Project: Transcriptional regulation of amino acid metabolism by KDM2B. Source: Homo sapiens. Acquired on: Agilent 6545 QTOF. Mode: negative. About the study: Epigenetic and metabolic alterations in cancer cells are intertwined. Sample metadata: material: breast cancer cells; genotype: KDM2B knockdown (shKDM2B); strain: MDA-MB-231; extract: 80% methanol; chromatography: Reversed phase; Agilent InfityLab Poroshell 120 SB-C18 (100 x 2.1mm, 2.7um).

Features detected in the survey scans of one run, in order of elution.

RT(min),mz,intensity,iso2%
1.48,211.999,1.4e5,-
1.48,263.960,1.1e5,-
1.48,214.033,1.1e5,-
1.48,331.959,1.1e5,-
1.48,329.914,1.0e5,-
1.48,244.022,9.0e4,-
1.48,319.921,8.4e4,-
1.48,104.034,8.4e4,-
1.48,307.932,6.6e4,-
1.48,385.877,6.3e4,-
1.48,389.918,6.3e4,-
1.48,387.872,5.3e4,-
1.48,380.016,4.6e4,-
1.48,337.946,4.1e4,-
1.48,344.820,3.7e4,-
1.48,785.829,3.6e4,-
1.48,445.832,3.4e4,-
1.50,272.843,3.2e5,-
1.50,607.912,2.6e5,33
1.50,327.918,1.7e5,-
1.50,192.033,1.2e5,-
1.50,665.872,1.1e5,-
1.50,230.899,1.1e5,-
1.50,388.759,1.1e5,-
1.50,603.965,9.8e4,-
1.50,324.762,9.8e4,-
1.50,182.022,7.8e4,-
1.50,321.918,7.2e4,-
1.50,279.987,6.3e4,-
1.50,727.870,6.1e4,-
1.50,230.047,5.4e4,-
1.50,410.742,5.1e4,-
1.50,538.962,4.7e4,-
1.50,338.785,4.5e4,-
1.50,350.786,4.4e4,-
1.50,447.876,4.3e4,-
1.50,390.115,4.3e4,-
1.50,502.634,4.2e4,-
1.50,443.835,3.8e4,-
1.50,316.832,3.6e4,-
